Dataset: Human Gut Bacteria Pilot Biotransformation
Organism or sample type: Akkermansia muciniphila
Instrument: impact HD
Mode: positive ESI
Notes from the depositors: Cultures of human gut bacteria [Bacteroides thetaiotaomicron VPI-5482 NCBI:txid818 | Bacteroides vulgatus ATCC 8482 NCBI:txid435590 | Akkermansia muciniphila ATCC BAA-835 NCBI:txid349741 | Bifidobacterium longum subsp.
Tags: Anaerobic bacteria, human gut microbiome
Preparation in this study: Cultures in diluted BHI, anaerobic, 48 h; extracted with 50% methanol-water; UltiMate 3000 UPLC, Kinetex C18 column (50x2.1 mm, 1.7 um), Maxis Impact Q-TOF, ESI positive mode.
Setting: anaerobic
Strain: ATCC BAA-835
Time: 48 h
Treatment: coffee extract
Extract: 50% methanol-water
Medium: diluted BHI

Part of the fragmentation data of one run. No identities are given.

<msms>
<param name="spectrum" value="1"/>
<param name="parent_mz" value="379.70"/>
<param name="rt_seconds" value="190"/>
<masses>70.01 72.03 110.03 118.04 120.04 141.07 143.08 169.07 171.08 183.08 199.08 217.11 227.08 229.09 245.11 268.14 326.16 344.17</masses>
<heights>0.37 0.16 0.13 0.18 0.22 0.15 0.16 0.17 0.21 0.21 0.29 1.00 0.30 0.16 0.41 0.24 0.12 0.29</heights>
</msms>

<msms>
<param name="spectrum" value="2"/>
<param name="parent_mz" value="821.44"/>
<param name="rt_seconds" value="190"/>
<masses>155.05 169.10 215.11 216.12 272.14 273.15 338.12 385.23 409.20 410.20 437.20 438.20 550.28 551.29 581.37 582.37 607.31 608.31</masses>
<heights>0.14 0.47 0.90 0.09 0.39 0.08 0.48 0.39 0.45 0.09 1.00 0.26 0.38 0.16 0.22 0.10 0.33 0.08</heights>
</msms>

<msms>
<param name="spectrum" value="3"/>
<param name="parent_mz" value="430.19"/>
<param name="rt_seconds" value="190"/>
<masses>72.03 110.03 120.04 217.09 260.60 269.61 310.15 310.65 316.13 326.13 330.13 366.16 380.65 381.16 381.66 397.16 407.19 430.19</masses>
<heights>0.15 0.18 0.15 0.15 0.15 0.24 0.31 0.19 0.16 0.15 0.21 0.16 1.00 0.32 0.17 0.13 0.17 0.60</heights>
</msms>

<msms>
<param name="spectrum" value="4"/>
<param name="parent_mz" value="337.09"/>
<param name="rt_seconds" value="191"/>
<masses>70.01 84.03 101.91 102.01 110.03 119.92 120.04 129.06 130.05 139.09 147.08 155.06 179.93 197.95 215.96 244.14 266.14 337.09</masses>
<heights>0.17 0.20 0.23 0.09 1.00 0.17 0.09 0.19 0.11 0.08 0.19 0.12 0.33 0.49 0.52 0.43 0.09 0.09</heights>
</msms>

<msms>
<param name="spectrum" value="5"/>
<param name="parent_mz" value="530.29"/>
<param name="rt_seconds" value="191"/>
<masses>70.01 120.04 127.05 155.05 156.05 183.12 229.13 230.13 284.12 302.13</masses>
<heights>0.10 0.07 0.35 0.53 0.04 0.05 1.00 0.14 0.07 0.06</heights>
</msms>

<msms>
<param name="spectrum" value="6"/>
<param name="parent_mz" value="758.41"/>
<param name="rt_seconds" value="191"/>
<masses>70.01 199.08 217.11 227.08 229.10 245.11 247.11 268.15 344.17 345.17 387.23 415.23 471.22 491.25 588.30 589.31 758.41</masses>
<heights>0.04 0.07 0.16 0.25 0.05 0.13 0.05 0.12 1.00 0.20 0.04 0.04 0.04 0.09 0.34 0.11 0.08</heights>
</msms>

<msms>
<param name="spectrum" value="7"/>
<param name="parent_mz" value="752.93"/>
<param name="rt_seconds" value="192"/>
<masses>173.10 215.11 216.12 226.09 316.17 340.15 344.17 425.24 453.24 454.24 537.30 540.28 588.30 635.35 638.35 639.36 653.36 654.37</masses>
<heights>0.10 1.00 0.12 0.15 0.16 0.32 0.30 0.10 0.33 0.11 0.10 0.11 0.09 0.16 0.26 0.09 0.41 0.14</heights>
</msms>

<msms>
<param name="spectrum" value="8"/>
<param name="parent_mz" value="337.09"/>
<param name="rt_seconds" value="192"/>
<masses>70.01 84.03 101.91 110.03 119.92 120.04 129.06 130.05 147.08 179.93 197.95 215.96 225.60 239.60 244.14 248.13 266.14 292.97</masses>
<heights>0.19 0.24 0.29 1.00 0.11 0.20 0.27 0.16 0.13 0.38 0.63 0.61 0.15 0.11 0.24 0.09 0.09 0.10</heights>
</msms>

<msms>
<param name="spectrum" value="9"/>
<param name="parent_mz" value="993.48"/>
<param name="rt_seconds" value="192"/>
<masses>261.10 341.17 358.12 376.18 377.18 428.21 477.20 488.18 489.26 505.20 506.20 590.30 591.28 601.27 618.29 619.28 879.41 993.47</masses>
<heights>0.61 0.22 0.30 1.00 0.21 0.16 0.14 0.16 0.26 0.65 0.20 0.25 0.17 0.31 1.00 0.43 0.14 0.21</heights>
</msms>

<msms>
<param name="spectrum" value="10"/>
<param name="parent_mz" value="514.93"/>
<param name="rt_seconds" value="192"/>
<masses>70.01 86.05 101.03 115.05 116.03 129.06 136.04 156.05 173.10 174.10 183.12 201.10 215.12 226.09 229.13 340.15 458.69 459.19</masses>
<heights>0.18 0.20 0.09 0.12 0.13 0.11 0.23 0.09 1.00 0.15 0.08 0.08 0.20 0.12 0.08 0.14 0.14 0.09</heights>
</msms>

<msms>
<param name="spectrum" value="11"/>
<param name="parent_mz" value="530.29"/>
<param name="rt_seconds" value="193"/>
<masses>70.01 120.04 127.05 155.05 183.12 217.11 229.13 230.13 284.12 302.13</masses>
<heights>0.14 0.10 0.38 0.47 0.04 0.04 1.00 0.15 0.07 0.06</heights>
</msms>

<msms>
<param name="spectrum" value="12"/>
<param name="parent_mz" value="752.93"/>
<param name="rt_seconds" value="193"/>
<masses>173.10 215.11 216.11 226.09 316.17 340.15 344.17 425.24 453.24 454.24 537.30 540.27 635.35 636.35 638.35 639.35 653.36 654.37</masses>
<heights>0.08 1.00 0.11 0.20 0.10 0.23 0.14 0.12 0.33 0.12 0.11 0.13 0.16 0.13 0.20 0.09 0.42 0.14</heights>
</msms>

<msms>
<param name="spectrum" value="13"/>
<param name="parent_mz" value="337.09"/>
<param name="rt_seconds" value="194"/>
<masses>70.01 84.03 101.91 110.03 119.92 120.04 129.06 130.05 137.93 147.08 155.06 179.93 197.95 215.96 217.11 225.60 244.14 337.09</masses>
<heights>0.19 0.24 0.25 1.00 0.17 0.20 0.24 0.16 0.10 0.20 0.12 0.25 0.58 0.48 0.10 0.21 0.33 0.14</heights>
</msms>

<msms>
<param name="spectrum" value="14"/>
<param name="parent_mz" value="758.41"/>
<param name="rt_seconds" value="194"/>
<masses>70.01 199.08 215.11 217.11 226.09 227.08 229.13 245.11 247.11 268.15 340.15 344.17 345.17 588.30 589.30 659.36 756.40 758.41</masses>
<heights>0.07 0.06 0.11 0.21 0.07 0.18 0.10 0.12 0.06 0.13 0.06 1.00 0.15 0.28 0.14 0.06 0.07 0.11</heights>
</msms>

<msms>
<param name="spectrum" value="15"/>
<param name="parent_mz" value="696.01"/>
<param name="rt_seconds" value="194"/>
<masses>70.01 120.04 189.06 212.08 217.06 226.10 229.13 230.13 288.10 323.16 331.15 341.17 395.22 428.21 429.21 440.24 554.77 555.27</masses>
<heights>0.13 0.13 0.10 0.12 0.48 0.08 1.00 0.09 0.14 0.07 0.24 0.07 0.08 0.42 0.10 0.11 0.18 0.09</heights>
</msms>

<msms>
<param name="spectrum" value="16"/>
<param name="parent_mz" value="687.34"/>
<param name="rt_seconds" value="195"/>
<masses>70.01 167.05 185.06 189.06 212.08 217.06 229.13 230.14 288.10 309.13 343.18 428.21 440.24 441.25 534.22 535.22 535.26 647.31</masses>
<heights>0.09 0.04 0.04 0.07 0.21 0.23 1.00 0.12 0.09 0.06 0.05 0.10 0.24 0.06 0.16 0.05 0.04 0.06</heights>
</msms>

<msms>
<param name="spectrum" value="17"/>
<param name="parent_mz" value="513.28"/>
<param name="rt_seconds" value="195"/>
<masses>70.01 72.03 120.04 171.12 195.08 199.12 217.11 227.08 245.09 246.10 342.17 343.17 358.20 427.26 455.26 456.26 472.29 486.27</masses>
<heights>0.11 0.05 0.12 0.27 0.07 0.10 0.11 0.08 1.00 0.16 0.24 0.07 0.08 0.14 0.27 0.11 0.15 0.07</heights>
</msms>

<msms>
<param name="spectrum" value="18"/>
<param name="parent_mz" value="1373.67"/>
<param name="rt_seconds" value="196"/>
<masses>212.08 229.13 440.24 441.24 534.22 553.33 619.27 647.31 821.33 906.42 907.43 916.41 934.42 935.42 936.43 1086.56 1145.52 1373.67</masses>
<heights>0.20 0.42 0.96 0.23 0.19 0.13 0.09 0.10 0.20 0.14 0.11 0.24 1.00 0.57 0.13 0.13 0.19 0.68</heights>
</msms>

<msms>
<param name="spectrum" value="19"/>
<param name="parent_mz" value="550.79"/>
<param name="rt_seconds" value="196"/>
<masses>70.01 133.02 136.04 155.05 183.12 213.06 217.11 230.09 231.09 235.12 245.11 252.11 263.12 337.21 338.21 365.21 366.21 399.19</masses>
<heights>0.12 0.05 0.23 0.15 0.12 0.17 0.14 1.00 0.13 0.18 0.15 0.12 0.09 0.35 0.09 0.28 0.07 0.09</heights>
</msms>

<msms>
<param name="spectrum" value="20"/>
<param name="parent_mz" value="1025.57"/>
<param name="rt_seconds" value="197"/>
<masses>245.09 342.17 373.16 455.26 583.32 584.32 653.40 682.39 781.47 782.47 827.43 828.44 829.44 1025.57</masses>
<heights>0.06 0.11 0.06 0.11 0.37 0.14 0.08 0.05 0.35 0.17 1.00 0.43 0.14 0.44</heights>
</msms>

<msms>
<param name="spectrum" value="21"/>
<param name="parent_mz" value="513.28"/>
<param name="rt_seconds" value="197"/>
<masses>70.01 83.99 116.03 120.04 171.12 199.12 217.11 227.08 245.09 246.10 342.17 343.17 358.20 427.26 455.26 456.26 472.29 513.21</masses>
<heights>0.15 0.09 0.08 0.13 0.39 0.13 0.15 0.11 1.00 0.13 0.39 0.08 0.11 0.18 0.36 0.13 0.18 0.10</heights>
</msms>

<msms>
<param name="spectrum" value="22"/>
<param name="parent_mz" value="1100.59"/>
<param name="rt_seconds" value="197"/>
<masses>230.09 245.11 337.21 360.18 365.21 366.21 440.24 577.30 594.32 595.33 596.33 609.34 610.34 838.45 839.46 871.48 872.48 1100.59</masses>
<heights>0.11 0.06 0.13 0.07 0.34 0.08 0.06 0.05 1.00 0.28 0.05 0.15 0.05 0.33 0.19 0.19 0.08 0.77</heights>
</msms>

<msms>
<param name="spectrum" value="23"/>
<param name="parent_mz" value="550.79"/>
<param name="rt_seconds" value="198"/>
<masses>70.01 136.04 155.05 183.12 213.06 217.11 229.13 230.09 231.09 235.12 245.11 252.11 263.12 337.21 338.21 360.18 365.21 399.19</masses>
<heights>0.18 0.23 0.11 0.11 0.10 0.15 0.07 1.00 0.12 0.15 0.11 0.11 0.10 0.40 0.07 0.07 0.25 0.12</heights>
</msms>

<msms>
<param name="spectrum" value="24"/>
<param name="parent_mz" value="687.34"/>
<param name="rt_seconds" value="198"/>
<masses>120.04 183.12 212.08 217.06 223.13 229.13 230.13 251.13 296.15 323.16 331.15 428.21 429.21 439.28 440.24 461.28 632.81 685.37</masses>
<heights>0.12 0.09 0.10 0.20 0.10 1.00 0.12 0.19 0.10 0.11 0.19 0.50 0.09 0.10 0.13 0.11 0.09 0.51</heights>
</msms>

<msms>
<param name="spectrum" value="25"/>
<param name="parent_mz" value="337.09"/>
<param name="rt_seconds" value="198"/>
<masses>70.01 84.03 98.93 101.91 110.03 120.04 129.06 130.05 147.08 155.06 179.93 197.95 215.96 217.11 225.60 244.14 266.14 337.09</masses>
<heights>0.28 0.25 0.14 0.45 1.00 0.23 0.18 0.15 0.30 0.16 0.33 0.69 0.80 0.13 0.20 0.29 0.15 0.16</heights>
</msms>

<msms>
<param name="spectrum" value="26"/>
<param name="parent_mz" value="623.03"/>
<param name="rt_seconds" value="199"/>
<masses>125.95 289.92 331.94 351.95 393.96 413.97 415.96 455.98 457.98 475.99 477.98 540.00 541.01 558.01 623.03</masses>
<heights>0.04 0.06 0.08 0.05 0.16 0.11 0.13 0.11 0.04 0.20 0.33 0.80 0.09 0.28 1.00</heights>
</msms>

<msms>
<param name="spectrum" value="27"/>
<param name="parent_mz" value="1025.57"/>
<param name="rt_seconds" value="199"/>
<masses>342.17 373.17 455.26 456.26 486.27 555.32 583.32 584.32 653.41 682.39 683.39 781.46 782.47 783.48 827.44 828.44 829.44 1025.58</masses>
<heights>0.14 0.08 0.14 0.07 0.08 0.07 0.39 0.18 0.12 0.22 0.14 0.53 0.29 0.07 1.00 0.56 0.17 0.72</heights>
</msms>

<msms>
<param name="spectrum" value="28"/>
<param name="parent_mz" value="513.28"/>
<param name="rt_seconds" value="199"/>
<masses>70.01 110.03 116.03 120.04 129.06 169.10 171.12 199.12 209.06 217.11 227.08 245.09 246.09 342.16 427.26 455.26 472.29 513.21</masses>
<heights>0.30 0.13 0.30 0.34 0.13 0.19 0.19 0.11 0.14 0.27 0.19 1.00 0.17 0.29 0.19 0.37 0.24 0.20</heights>
</msms>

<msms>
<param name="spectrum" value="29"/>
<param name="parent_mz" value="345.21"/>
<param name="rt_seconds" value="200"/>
<masses>70.01 86.05 110.03 111.03 120.04 163.04 178.10 184.08 211.12 214.10 217.11 223.13 224.14 229.13 230.14 239.60 244.15 251.13</masses>
<heights>0.33 0.09 1.00 0.10 0.12 0.11 0.33 0.08 0.08 0.14 0.09 0.61 0.10 0.27 0.10 0.11 0.10 0.57</heights>
</msms>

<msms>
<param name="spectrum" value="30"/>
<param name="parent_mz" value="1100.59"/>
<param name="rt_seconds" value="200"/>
<masses>230.09 245.11 263.12 337.21 360.18 365.20 366.22 440.24 441.25 577.30 594.32 595.32 609.35 828.44 838.45 839.45 871.49 1100.58</masses>
<heights>0.16 0.12 0.10 0.16 0.09 0.25 0.07 0.08 0.07 0.11 1.00 0.28 0.13 0.07 0.40 0.20 0.14 0.65</heights>
</msms>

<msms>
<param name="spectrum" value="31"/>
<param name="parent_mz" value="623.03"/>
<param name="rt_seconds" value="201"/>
<masses>289.93 291.92 329.94 331.94 351.95 353.94 393.96 395.96 413.97 415.97 455.98 457.97 475.99 477.98 540.00 541.00 558.01 623.03</masses>
<heights>0.05 0.04 0.04 0.09 0.08 0.05 0.15 0.05 0.10 0.12 0.15 0.04 0.16 0.34 0.75 0.08 0.30 1.00</heights>
</msms>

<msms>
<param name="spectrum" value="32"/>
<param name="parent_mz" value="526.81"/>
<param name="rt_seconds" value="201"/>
<masses>70.01 86.05 155.05 171.08 183.12 229.13 230.13 240.13 313.68 342.19 376.21 410.24 441.76 523.33</masses>
<heights>0.07 0.10 0.04 0.04 0.05 1.00 0.14 0.04 0.08 0.04 0.06 0.05 0.06 0.05</heights>
</msms>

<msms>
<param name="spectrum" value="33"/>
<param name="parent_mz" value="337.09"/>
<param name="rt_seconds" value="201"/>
<masses>70.01 84.03 98.93 101.90 110.03 119.92 120.04 129.06 130.05 137.93 147.08 179.93 197.95 215.96 225.60 244.14 292.97 337.09</masses>
<heights>0.18 0.27 0.11 0.37 1.00 0.14 0.17 0.23 0.10 0.12 0.27 0.34 0.63 0.62 0.13 0.34 0.11 0.16</heights>
</msms>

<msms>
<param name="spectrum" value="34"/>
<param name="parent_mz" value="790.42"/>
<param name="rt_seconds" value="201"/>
<masses>120.04 136.04 155.05 217.11 229.13 230.13 233.11 245.11 261.10 286.16 383.22 384.22 408.19 409.18 506.24 530.29 627.35 790.42</masses>
<heights>0.08 0.13 0.05 0.07 0.47 0.09 0.10 0.09 0.14 0.28 1.00 0.14 0.09 0.05 0.06 0.18 0.09 0.71</heights>
</msms>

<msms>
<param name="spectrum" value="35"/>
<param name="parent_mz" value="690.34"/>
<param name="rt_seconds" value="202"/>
<masses>70.01 120.04 216.07 226.10 229.13 244.11 323.16 331.15 380.16 395.23 411.18 428.21 429.21 485.24 485.74 526.27 673.34 690.37</masses>
<heights>0.20 0.25 0.17 0.26 0.43 0.22 0.17 0.59 0.18 0.15 0.15 1.00 0.46 0.18 0.16 0.14 0.18 0.18</heights>
</msms>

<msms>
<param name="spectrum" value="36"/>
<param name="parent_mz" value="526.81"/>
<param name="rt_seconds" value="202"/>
<masses>70.01 86.05 110.03 129.06 155.05 169.10 171.08 183.12 229.13 230.13 254.13 313.68 342.19 376.21 398.74 441.76 442.26 523.34</masses>
<heights>0.15 0.12 0.04 0.04 0.05 0.05 0.05 0.05 1.00 0.11 0.04 0.09 0.05 0.05 0.05 0.07 0.04 0.04</heights>
</msms>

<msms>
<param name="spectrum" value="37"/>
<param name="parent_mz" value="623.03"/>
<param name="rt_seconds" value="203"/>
<masses>289.92 331.94 351.95 353.94 393.96 413.97 415.96 455.98 457.98 475.99 477.98 540.00 541.01 558.01 623.03</masses>
<heights>0.05 0.09 0.07 0.04 0.20 0.13 0.12 0.15 0.04 0.18 0.34 0.88 0.09 0.32 1.00</heights>
</msms>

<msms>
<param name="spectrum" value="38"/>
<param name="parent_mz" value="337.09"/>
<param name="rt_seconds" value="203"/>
<masses>70.01 84.03 101.91 110.03 119.92 120.04 129.06 130.05 147.08 155.95 179.93 197.95 215.96 217.11 225.60 244.14 292.97 337.09</masses>
<heights>0.24 0.23 0.38 1.00 0.20 0.17 0.35 0.15 0.27 0.14 0.31 0.76 0.86 0.18 0.28 0.33 0.14 0.16</heights>
</msms>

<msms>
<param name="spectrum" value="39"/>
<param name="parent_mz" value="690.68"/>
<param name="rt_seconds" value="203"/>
<masses>120.04 212.11 226.09 229.13 269.09 323.16 331.15 341.17 380.16 395.22 397.16 428.21 429.21 437.19 485.24 485.73 673.34 682.85</masses>
<heights>0.25 0.09 0.15 0.21 0.09 0.18 0.29 0.15 0.14 0.10 0.09 1.00 0.23 0.13 0.16 0.10 0.15 0.11</heights>
</msms>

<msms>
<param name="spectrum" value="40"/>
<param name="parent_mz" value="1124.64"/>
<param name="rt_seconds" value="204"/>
<masses>342.17 344.17 454.22 455.26 472.23 472.28 583.32 584.33 653.40 654.40 781.46 782.47 783.47 926.51 927.51 928.51 1124.64</masses>
<heights>0.10 0.09 0.05 0.13 0.09 0.04 0.43 0.14 0.10 0.05 0.50 0.22 0.05 1.00 0.50 0.17 0.56</heights>
</msms>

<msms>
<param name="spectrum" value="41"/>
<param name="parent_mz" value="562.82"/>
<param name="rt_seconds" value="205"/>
<masses>171.12 199.08 199.12 227.08 229.09 245.10 292.15 326.16 342.17 344.17 345.17 358.20 427.26 455.26 456.26 472.29 486.26 555.33</masses>
<heights>0.85 0.62 0.43 0.79 0.25 0.31 0.24 0.28 0.48 1.00 0.23 0.23 0.25 0.85 0.31 0.36 0.22 0.27</heights>
</msms>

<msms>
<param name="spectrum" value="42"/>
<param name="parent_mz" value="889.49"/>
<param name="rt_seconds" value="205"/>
<masses>217.11 229.13 245.11 263.12 286.16 360.18 383.22 384.22 399.19 530.29 627.35 628.35 790.42 889.49</masses>
<heights>0.09 0.25 0.09 0.10 0.12 0.08 1.00 0.22 0.07 0.05 0.40 0.15 0.04 0.20</heights>
</msms>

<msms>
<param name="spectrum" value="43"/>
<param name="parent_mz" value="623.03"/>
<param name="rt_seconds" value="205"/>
<masses>289.93 331.94 351.95 353.94 393.96 413.97 415.96 455.98 457.98 475.99 477.98 540.00 541.00 558.01 623.03</masses>
<heights>0.06 0.08 0.06 0.04 0.15 0.12 0.10 0.13 0.05 0.16 0.32 0.85 0.09 0.28 1.00</heights>
</msms>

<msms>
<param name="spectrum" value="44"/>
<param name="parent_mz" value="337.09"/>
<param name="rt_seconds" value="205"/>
<masses>70.01 84.03 101.90 110.03 119.92 120.04 129.06 130.04 137.93 147.08 179.94 197.95 215.96 217.11 225.60 244.14 292.97 337.09</masses>
<heights>0.22 0.19 0.20 1.00 0.14 0.11 0.21 0.10 0.09 0.18 0.27 0.55 0.54 0.12 0.12 0.22 0.13 0.13</heights>
</msms>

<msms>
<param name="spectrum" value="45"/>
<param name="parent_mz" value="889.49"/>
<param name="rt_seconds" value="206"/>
<masses>217.11 229.13 235.12 245.11 263.12 286.16 360.18 383.22 384.22 385.22 399.19 507.26 530.30 627.35 628.35 790.42 889.49</masses>
<heights>0.10 0.27 0.04 0.12 0.12 0.10 0.10 1.00 0.19 0.04 0.06 0.04 0.04 0.33 0.12 0.04 0.20</heights>
</msms>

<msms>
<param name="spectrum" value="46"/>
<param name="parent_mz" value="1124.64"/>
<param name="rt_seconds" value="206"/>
<masses>296.18 342.17 344.17 455.26 472.23 472.30 583.32 584.33 585.33 653.40 682.40 781.46 782.47 783.47 926.51 927.51 928.51 1124.64</masses>
<heights>0.05 0.07 0.13 0.12 0.11 0.05 0.42 0.11 0.04 0.10 0.05 0.45 0.23 0.07 1.00 0.52 0.16 0.48</heights>
</msms>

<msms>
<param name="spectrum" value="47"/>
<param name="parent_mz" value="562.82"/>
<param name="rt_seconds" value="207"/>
<masses>70.01 72.03 118.04 120.04 171.12 199.08 199.12 227.08 229.09 245.11 342.17 344.17 345.17 358.20 427.26 455.26 472.29 555.33</masses>
<heights>0.20 0.20 0.24 0.27 0.80 0.49 0.41 0.72 0.21 0.22 0.50 1.00 0.28 0.27 0.27 0.74 0.40 0.25</heights>
</msms>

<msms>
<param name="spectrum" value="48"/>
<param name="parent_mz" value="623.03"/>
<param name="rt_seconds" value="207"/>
<masses>289.93 331.94 351.95 353.94 393.96 413.97 415.96 455.98 457.98 475.99 477.98 540.00 541.01 558.01 623.03</masses>
<heights>0.04 0.06 0.04 0.04 0.15 0.08 0.09 0.16 0.05 0.15 0.27 0.78 0.09 0.29 1.00</heights>
</msms>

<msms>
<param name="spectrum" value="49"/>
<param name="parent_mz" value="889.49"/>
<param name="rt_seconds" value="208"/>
<masses>217.11 229.13 230.14 245.11 263.12 286.16 360.18 365.21 383.22 384.22 385.22 399.19 479.26 530.29 627.35 628.35 790.42 889.49</masses>
<heights>0.08 0.27 0.04 0.10 0.11 0.12 0.11 0.04 1.00 0.18 0.05 0.08 0.04 0.06 0.31 0.15 0.04 0.18</heights>
</msms>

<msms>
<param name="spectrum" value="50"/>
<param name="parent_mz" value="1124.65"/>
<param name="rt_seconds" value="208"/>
<masses>199.12 247.11 296.18 342.17 344.16 455.26 456.26 472.24 583.32 584.33 585.33 653.40 781.47 782.47 926.50 927.51 928.52 1124.64</masses>
<heights>0.07 0.05 0.06 0.06 0.11 0.13 0.05 0.06 0.43 0.19 0.07 0.11 0.50 0.24 1.00 0.55 0.12 0.54</heights>
</msms>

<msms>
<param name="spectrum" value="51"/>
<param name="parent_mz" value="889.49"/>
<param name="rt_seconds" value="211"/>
<masses>120.04 197.11 199.09 215.11 217.11 229.13 245.11 263.12 286.16 360.18 361.18 383.22 384.22 627.35 628.36 629.35 661.32 889.49</masses>
<heights>0.06 0.05 0.05 0.08 0.14 0.35 0.16 0.14 0.10 0.13 0.11 1.00 0.27 0.39 0.14 0.06 0.06 0.22</heights>
</msms>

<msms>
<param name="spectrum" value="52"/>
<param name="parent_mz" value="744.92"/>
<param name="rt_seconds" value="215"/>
<masses>70.01 155.05 169.10 197.10 229.10 229.13 230.13 338.12 339.12 409.20 410.20 437.20 438.20 550.29 624.88 625.38 686.40 687.41</masses>
<heights>0.15 0.11 0.53 0.15 0.10 1.00 0.15 0.38 0.09 0.46 0.23 0.88 0.15 0.26 0.13 0.18 0.11 0.09</heights>
</msms>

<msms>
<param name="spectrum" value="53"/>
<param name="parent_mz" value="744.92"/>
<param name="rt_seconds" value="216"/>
<masses>120.04 169.10 197.10 229.13 230.13 244.11 299.15 310.20 338.12 404.72 409.20 437.20 438.21 530.29 550.29 607.30 624.87 686.41</masses>
<heights>0.06 0.46 0.12 1.00 0.13 0.06 0.08 0.06 0.22 0.07 0.38 0.74 0.13 0.07 0.21 0.06 0.06 0.08</heights>
</msms>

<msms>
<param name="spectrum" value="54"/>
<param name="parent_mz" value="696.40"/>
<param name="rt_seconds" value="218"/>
<masses>70.01 120.04 155.08 183.08 200.11 217.11 228.11 245.09 246.10 323.16 331.15 342.17 409.24 428.20 455.26 583.33 584.33 638.35</masses>
<heights>0.14 0.14 0.09 0.10 0.39 0.10 0.11 1.00 0.09 0.09 0.14 0.12 0.09 0.23 0.19 0.44 0.13 0.11</heights>
</msms>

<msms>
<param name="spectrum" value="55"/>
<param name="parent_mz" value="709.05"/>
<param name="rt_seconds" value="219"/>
<masses>70.01 86.05 120.04 141.07 155.08 183.08 183.12 200.11 201.11 211.12 229.13 245.09 308.18 365.12 507.76 600.98 633.33 633.67</masses>
<heights>0.18 0.11 0.10 0.15 0.16 0.11 0.13 1.00 0.13 0.14 0.11 0.13 0.10 0.09 0.08 0.08 0.43 0.13</heights>
</msms>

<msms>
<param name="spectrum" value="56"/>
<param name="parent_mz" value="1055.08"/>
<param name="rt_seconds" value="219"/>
<masses>200.11 228.11 245.09 246.10 355.15 373.16 583.32 638.36 818.97 819.47 819.96 827.44 849.42 933.02 941.01 941.52 942.03 1055.07</masses>
<heights>0.17 0.32 1.00 0.09 0.11 0.11 0.13 0.16 0.13 0.10 0.11 0.34 0.12 0.12 0.52 0.61 0.25 0.20</heights>
</msms>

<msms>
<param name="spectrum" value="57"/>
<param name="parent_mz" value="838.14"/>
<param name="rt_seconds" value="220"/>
<masses>70.01 226.10 245.09 246.10 340.15 342.17 343.17 453.24 455.26 540.27 583.32 584.32 635.35 638.35 653.37 654.37 827.43 828.43</masses>
<heights>0.05 0.06 1.00 0.11 0.06 0.14 0.05 0.11 0.20 0.05 0.30 0.12 0.10 0.08 0.21 0.09 0.10 0.06</heights>
</msms>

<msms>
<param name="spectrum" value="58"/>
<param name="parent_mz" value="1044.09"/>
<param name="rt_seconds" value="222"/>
<masses>245.09 246.09 308.18 314.17 342.17 355.15 356.13 373.16 428.21 455.26 555.33 583.32 584.32 827.44 828.44 933.53 1032.62 1033.62</masses>
<heights>1.00 0.10 0.06 0.04 0.10 0.06 0.09 0.08 0.06 0.08 0.05 0.24 0.08 0.54 0.24 0.05 0.05 0.06</heights>
</msms>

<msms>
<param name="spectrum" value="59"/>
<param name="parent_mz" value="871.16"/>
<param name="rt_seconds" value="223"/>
<masses>199.08 227.08 245.09 247.10 296.18 341.15 342.17 344.17 345.17 453.24 455.26 472.23 545.80 583.32 584.32 638.35 653.36 654.37</masses>
<heights>0.11 0.22 0.07 0.08 0.08 0.07 0.09 1.00 0.17 0.18 0.09 0.07 0.10 0.47 0.11 0.11 0.31 0.13</heights>
</msms>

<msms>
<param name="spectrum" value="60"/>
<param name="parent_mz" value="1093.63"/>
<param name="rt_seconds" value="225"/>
<masses>199.08 227.08 344.17 345.17 454.23 472.24 472.29 583.32 584.33 585.32 865.49 866.48 926.50 927.51 928.50 1025.57 1032.62</masses>
<heights>0.05 0.11 1.00 0.18 0.05 0.08 0.04 0.20 0.06 0.04 0.06 0.04 0.42 0.23 0.05 0.05 0.05</heights>
</msms>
